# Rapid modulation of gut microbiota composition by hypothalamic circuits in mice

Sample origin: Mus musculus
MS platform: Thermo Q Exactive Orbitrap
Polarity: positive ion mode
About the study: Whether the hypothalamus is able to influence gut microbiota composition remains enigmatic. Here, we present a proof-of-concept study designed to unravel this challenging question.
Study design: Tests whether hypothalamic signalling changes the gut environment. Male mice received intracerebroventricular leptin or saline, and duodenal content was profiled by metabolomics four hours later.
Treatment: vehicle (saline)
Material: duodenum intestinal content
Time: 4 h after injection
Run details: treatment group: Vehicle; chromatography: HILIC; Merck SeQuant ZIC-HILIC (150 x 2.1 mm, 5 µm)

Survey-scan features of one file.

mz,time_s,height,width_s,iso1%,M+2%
204.113,330,6.5e5,20,12,-
340.248,330,3.7e5,13,-,-
235.144,330,2.8e5,13,-,-
430.316,330,2.7e5,13,-,-
330.263,330,2.6e5,13,-,-
114.091,330,2.5e5,59,-,-
154.123,330,2.3e5,16,-,-
184.108,330,1.3e5,16,-,-
230.117,330,1.2e5,16,-,-
328.139,330,1.2e5,23,-,-
342.239,330,1.1e5,23,-,-
232.118,330,1.0e5,36,-,-
338.232,330,9.5e4,10,-,-
178.123,330,7.5e4,20,-,-
199.086,330,5.6e4,13,-,-
570.324,330,5.4e4,16,-,-
210.092,330,3.6e4,26,-,-
150.091,333,1.4e6,13,-,-
442.352,333,5.9e5,13,30,-
137.107,333,3.4e5,36,-,-
412.305,333,3.3e5,13,25,-
135.092,333,2.1e5,16,-,-
194.117,333,1.8e5,23,-,-
392.254,333,1.1e5,16,-,-
193.133,333,1.0e5,29,-,-
111.092,333,9.9e4,20,-,-
188.128,333,5.6e4,33,-,-
208.133,333,5.4e4,52,-,-
177.102,333,5.2e4,36,-,-
415.325,333,4.0e4,13,-,-
428.300,333,3.7e4,23,-,-
314.232,336,1.2e6,13,16,-
82.048,336,5.0e5,23,-,-
440.337,336,4.5e5,33,29,-
156.138,336,4.1e5,16,-,-
146.111,336,3.9e5,13,-,-
146.113,336,3.4e5,13,-,-
87.044,336,3.3e5,10,-,-
147.115,336,2.3e5,10,-,-
256.190,336,1.4e5,13,-,-
146.126,336,1.3e5,13,-,-
146.165,336,1.2e5,13,-,-
170.154,336,4.8e4,19,-,-
386.290,339,9.6e5,16,23,-
302.232,339,4.0e5,13,-,-
123.092,339,1.4e5,26,-,-
444.368,339,1.3e5,16,25,-
209.128,339,1.2e5,16,-,-
458.347,339,1.1e5,13,-,-
139.112,339,1.1e5,23,-,-
300.216,339,8.1e4,13,-,-
736.607,339,5.9e4,13,-,-
472.277,339,5.6e4,16,-,-
247.092,339,5.4e4,13,-,-
387.223,339,3.6e4,26,-,-
148.043,343,1.6e6,42,-,-
258.206,343,1.2e6,10,-,-
498.324,343,4.2e5,16,27,-
450.285,343,3.7e5,10,-,-
72.081,343,2.9e5,13,-,-
86.096,343,2.1e5,16,-,-
158.118,343,1.7e5,13,-,-
219.097,343,1.7e5,16,-,-
410.290,343,1.5e5,20,28,-
357.213,343,1.4e5,16,-,-
279.170,343,1.3e5,13,-,-
139.123,343,1.2e5,13,-,-
312.217,343,1.1e5,23,-,-
152.070,343,1.0e5,16,-,-
169.133,343,8.6e4,23,-,-
303.071,343,5.7e4,16,-,-
151.087,343,5.4e4,16,-,-
482.272,343,4.8e4,26,-,-
182.117,343,3.9e4,26,-,-
102.128,346,1.8e6,10,-,-
60.045,346,4.7e5,42,-,-
83.040,346,2.6e5,13,-,-
384.274,346,2.4e5,29,28,-
206.048,346,1.7e5,42,-,-
410.104,346,1.6e5,16,-,-
228.159,346,1.0e5,29,-,-
168.138,346,8.7e4,19,-,-
134.096,346,8.5e4,16,-,-
222.112,346,7.8e4,23,-,-
432.280,346,6.7e4,105,-,-
238.074,346,5.3e4,32,-,-
842.624,346,3.9e4,13,-,-
492.186,349,2.2e5,13,-,-
152.107,349,1.1e5,16,-,-
167.118,349,5.8e4,26,-,-
288.216,353,1.3e6,19,16,-
480.277,353,1.2e6,42,30,-
114.128,353,1.2e6,13,-,-
498.288,353,1.0e6,39,25,3
83.058,353,5.6e5,59,-,-
174.149,353,5.0e5,13,-,-
456.331,353,2.5e5,39,-,-
119.138,353,2.4e5,13,-,-
264.159,353,2.2e5,13,-,-
190.050,353,1.7e5,13,-,-
112.112,353,1.5e5,13,-,-
294.154,353,1.1e5,29,-,-
180.138,353,7.1e4,16,-,-
550.351,353,6.5e4,29,-,-
534.370,353,6.4e4,23,-,-
260.124,353,5.7e4,13,-,-
251.069,353,5.6e4,13,-,-
184.133,353,3.5e4,16,-,-
576.329,353,3.5e4,23,-,-
116.107,356,1.5e6,10,-,-
593.333,356,2.1e5,10,-,-
143.118,356,1.0e5,13,-,-
231.170,356,9.8e4,20,-,-
188.164,356,8.6e4,26,-,-
126.021,356,3.7e4,23,-,-
771.379,356,3.7e4,19,-,-
82.048,359,5.4e5,20,-,-
124.087,359,3.8e5,13,-,-
129.110,359,2.0e5,10,-,-
227.139,359,5.9e4,19,-,-
390.238,359,4.5e4,13,-,-
142.122,362,4.4e5,20,-,-
374.207,362,2.9e5,13,-,-
125.107,362,1.7e5,16,-,-
97.076,362,5.2e4,52,-,-
328.321,366,8.7e5,20,20,-
84.057,366,8.1e5,16,-,-
496.272,366,7.8e5,13,-,-
277.154,366,4.4e5,13,15,-
67.042,366,3.2e5,33,-,-
408.311,366,1.2e5,20,-,-
81.042,366,8.2e4,36,-,-
110.060,366,5.9e4,26,-,-
316.223,366,5.7e4,16,-,-
133.076,366,3.9e4,26,-,-
132.102,369,1.4e6,26,-,-
180.102,369,9.1e5,13,-,-
529.294,369,8.8e5,13,-,-
216.102,369,4.9e5,13,-,-
83.040,369,2.8e5,13,-,-
217.133,369,2.7e5,16,-,-
149.107,369,2.5e5,16,-,-
198.095,369,6.6e4,23,-,-
96.044,369,6.0e4,16,-,-
140.053,369,4.6e4,23,-,-
142.123,372,1.1e6,16,9,-
282.279,372,8.3e5,13,22,-
200.164,372,4.8e5,19,12,-
280.263,372,2.0e5,16,21,-
124.076,372,1.8e5,23,-,-
330.238,372,1.8e5,10,-,-
329.181,372,1.7e5,13,-,-
130.123,372,1.5e5,13,-,-
182.985,372,1.5e5,26,-,-
205.082,372,1.3e5,13,-,-
166.123,372,1.0e5,16,-,-
343.160,372,9.0e4,13,-,-
147.133,372,8.0e4,13,-,-
179.118,372,7.5e4,23,-,-
312.289,372,5.9e4,26,-,-
121.065,372,5.5e4,23,-,-
471.354,372,5.4e4,19,-,-
195.113,372,5.3e4,16,-,-
316.320,372,5.2e4,20,-,-
100.076,375,1.4e6,53,-,-
144.138,375,1.4e6,13,8,-
151.061,375,1.2e6,92,-,-
146.980,375,1.1e6,20,4,-
118.086,375,8.8e5,108,-,-
79.029,375,4.1e5,29,-,-
67.042,375,3.0e5,50,-,-
450.212,375,2.9e5,13,-,-
263.142,375,2.8e5,16,-,-
74.060,375,2.7e5,19,-,-
149.149,375,1.8e5,13,-,-
81.046,375,1.7e5,29,-,-
81.047,375,1.1e5,56,-,-
131.162,375,1.1e5,20,-,-
550.351,375,1.0e5,26,31,-
593.333,375,8.9e4,10,-,-
574.313,375,8.6e4,13,-,-
122.060,375,8.1e4,36,-,-
267.127,375,7.8e4,23,-,-
213.123,375,7.8e4,16,-,-
103.955,375,7.1e4,33,-,-
67.029,375,6.8e4,131,-,-
243.170,375,5.6e4,20,-,-
157.135,375,5.0e4,16,-,-
167.081,375,4.9e4,23,-,-
358.258,379,5.6e5,13,21,-
286.274,379,5.6e5,13,-,-
430.316,379,3.9e5,19,24,-
286.201,379,2.7e5,19,-,-
454.316,379,1.6e5,13,-,-
476.303,379,1.2e5,16,-,-
248.131,379,1.2e5,13,-,-
172.133,379,1.2e5,20,-,-
246.108,379,8.6e4,13,-,-
360.238,379,7.4e4,13,-,-
160.144,379,6.7e4,23,-,-
136.076,379,6.6e4,59,-,-
131.083,379,5.2e4,20,-,-
105.953,379,5.1e4,23,-,-
717.524,379,4.8e4,19,-,-
414.234,379,4.7e4,20,-,-
274.201,382,7.4e5,13,13,-
428.300,382,5.2e5,13,-,-
230.175,382,4.4e5,13,-,-
181.133,382,3.1e5,16,-,-
302.214,382,3.0e5,13,-,-
382.258,382,7.3e4,16,-,-
246.160,382,6.5e4,13,-,-
526.314,382,6.4e4,16,-,-
164.074,385,1.3e6,13,-,-
123.100,385,7.7e5,10,-,-
218.113,385,5.2e5,13,-,-
74.060,385,4.9e5,13,-,-
166.072,385,4.7e5,13,-,-
696.416,385,3.6e5,13,29,20
142.086,385,2.4e5,20,-,-
412.305,385,2.2e5,13,24,-
272.258,385,2.0e5,16,-,-
386.289,385,1.6e5,13,-,-
804.589,385,1.4e5,16,52,-
342.238,385,1.2e5,23,-,-
147.047,385,5.2e4,13,-,-
131.533,385,3.9e4,53,-,-
337.273,385,3.7e4,20,-,-
184.064,388,1.4e6,13,-,-
102.091,388,1.2e6,72,-,-
535.322,388,7.8e5,26,-,-
750.541,388,6.9e5,20,36,-
774.542,388,5.2e5,10,45,-
201.123,388,4.9e5,13,-,-
83.040,388,4.4e5,36,-,-
300.199,388,4.2e5,13,-,-
780.589,388,3.5e5,20,56,-
384.274,388,3.1e5,13,-,-
468.368,388,2.9e5,10,-,-
224.095,388,2.1e5,10,-,-
457.337,388,1.1e5,23,-,-
379.295,388,9.0e4,13,-,-
182.118,388,8.6e4,13,-,-
330.227,388,7.6e4,13,-,-
223.144,388,7.5e4,13,-,-
165.102,388,7.0e4,23,-,-
155.118,388,6.6e4,26,-,-
85.028,388,5.5e4,13,-,-
130.533,388,5.1e4,49,-,-
156.102,388,4.9e4,33,-,-
186.060,388,4.7e4,13,-,-
752.558,392,1.3e6,17,46,22
442.353,392,9.3e5,13,21,-
519.297,392,8.8e4,20,-,-
61.029,392,8.8e4,39,-,-
185.165,392,8.1e4,13,-,-
358.270,395,1.9e6,13,18,-
766.537,395,1.8e6,13,45,-
724.527,395,1.3e6,13,42,18
440.337,395,9.4e5,13,22,-
790.537,395,5.4e5,13,47,-
444.368,395,4.8e5,20,25,-
85.394,395,2.9e5,10,-,-
788.521,395,1.6e5,10,-,-
414.321,395,1.2e5,23,24,-
806.603,395,1.0e5,17,-,-
258.170,395,8.2e4,13,-,-
302.207,395,5.5e4,20,-,-
764.522,398,1.5e6,10,48,-
60.045,398,8.5e5,20,5,-
83.080,398,3.0e5,27,-,-
782.604,398,1.6e5,17,44,-
782.567,398,8.6e4,13,59,-
314.091,398,7.9e4,13,-,-
305.160,398,4.9e4,20,-,-
416.337,402,4.2e5,17,24,-
700.527,402,3.1e5,14,-,-
728.558,402,2.0e5,14,41,-
796.584,402,1.5e5,17,-,-
316.223,402,9.2e4,20,-,-
298.114,405,2.0e5,17,-,-
738.506,405,1.8e5,10,-,-
160.133,405,1.6e5,23,-,-
153.041,405,3.7e4,23,-,-
130.159,408,6.5e5,16,-,-
730.536,408,2.4e5,13,-,-
758.568,408,1.8e5,20,-,-
714.506,408,1.6e5,13,-,-
457.338,408,1.4e5,10,-,-
730.573,408,8.1e4,13,-,-
155.081,408,3.7e4,89,-,-
170.081,412,8.3e5,20,10,-
146.980,412,4.2e5,23,-,-
772.583,412,4.1e5,13,43,-
384.274,412,3.6e5,13,23,-
83.041,412,2.8e5,30,-,-
443.323,412,2.6e5,16,-,-
102.091,415,1.7e6,13,-,-
84.057,415,1.4e6,62,-,-
102.066,415,1.3e6,23,-,-
60.045,415,1.1e6,20,-,-
174.124,415,6.9e5,10,-,-
154.086,415,6.9e5,10,-,-
388.305,415,5.0e5,10,-,-
533.283,415,4.5e5,29,-,-
392.254,415,3.4e5,10,-,-
880.590,415,2.1e5,13,58,-
101.071,415,1.9e5,115,-,-
489.307,415,1.5e5,13,-,-
186.149,415,1.5e5,13,-,-
244.154,415,6.0e4,13,-,-
216.159,415,5.8e4,43,-,-
128.107,418,9.1e5,10,11,-
455.322,418,9.1e5,13,26,-
83.040,418,5.5e5,88,-,-
203.139,418,5.4e5,16,-,-
852.559,418,3.4e5,13,-,-
167.118,418,1.9e5,16,-,-
576.330,418,1.0e5,20,34,-
226.658,418,7.5e4,23,-,-
462.266,422,1.1e6,23,27,6
376.224,422,8.0e5,10,26,-
133.330,422,2.6e5,26,-,-
402.284,422,1.4e5,16,-,-
533.004,422,8.0e4,20,-,-
154.061,422,7.1e4,16,-,-
129.073,422,5.2e4,23,-,-
126.021,422,3.5e4,16,-,-
102.091,425,1.7e6,49,-,-
480.277,425,1.4e6,23,28,-
187.123,425,1.4e6,10,-,-
536.325,425,8.9e5,26,21,-
170.096,425,1.7e5,20,-,-
61.029,425,1.2e5,16,-,-
133.580,425,7.9e4,23,-,-
531.310,428,1.1e6,16,33,-
85.084,428,2.3e5,85,-,-
83.066,428,2.1e5,26,-,-
550.350,428,1.7e5,13,-,-
83.046,428,8.7e4,78,-,-
83.074,428,7.5e4,81,-,-
83.044,428,5.0e4,56,-,-
220.108,431,1.5e6,10,-,-
378.238,431,5.7e5,10,-,-
549.320,431,4.8e5,13,-,-
83.039,431,2.7e5,45,-,-
209.128,431,1.9e5,10,-,-
244.202,431,1.4e5,13,-,-
410.208,431,1.1e5,26,-,-
318.228,431,5.8e4,26,-,-
346.233,431,4.4e4,13,-,-
102.066,434,1.6e6,19,-,-
429.307,434,1.1e6,13,-,-
235.111,434,1.0e6,13,-,-
304.211,434,9.2e5,13,-,-
218.128,434,8.4e5,13,-,-
99.092,434,7.9e5,13,-,-
187.108,434,4.7e5,13,-,-
85.028,434,3.8e5,19,-,-
230.138,434,3.1e5,19,-,-
372.310,434,3.1e5,23,-,-
174.149,434,3.0e5,13,-,-
176.128,434,2.7e5,16,-,-
88.112,434,2.5e5,23,-,-
369.351,434,2.5e5,19,24,-
70.065,434,2.5e5,29,-,-
355.284,434,2.1e5,19,-,-
572.345,434,2.0e5,19,-,-
540.376,434,1.9e5,13,-,-
135.092,434,1.7e5,13,-,-
302.196,434,1.3e5,16,-,-
100.112,434,1.1e5,53,-,-
202.090,434,8.2e4,19,-,-
373.244,434,7.4e4,16,-,-
300.201,434,7.1e4,23,-,-
313.273,434,7.0e4,26,-,-
452.277,434,6.7e4,19,-,-
124.052,434,5.6e4,26,-,-
140.082,434,5.3e4,36,-,-
428.277,434,4.6e4,19,-,-
130.159,438,1.5e6,55,10,-
170.081,438,1.4e6,26,9,-
84.057,438,1.3e6,62,-,-
316.284,438,1.2e6,13,21,-
83.080,438,5.2e5,39,-,-
812.544,438,4.9e5,13,-,-
836.543,438,4.7e5,10,42,-
312.289,438,4.6e5,19,-,-
224.095,438,4.5e5,13,-,-
219.136,438,4.3e5,13,-,-
88.039,438,4.1e5,55,-,-
528.375,438,4.1e5,13,-,-
159.065,438,3.8e5,10,-,-
475.291,438,3.7e5,16,-,-
288.180,438,3.6e5,13,-,-
130.050,438,3.0e5,85,-,-
350.101,438,2.9e5,23,-,-
459.263,438,2.8e5,13,-,-
174.112,438,2.7e5,16,-,-
145.133,438,2.2e5,36,-,-
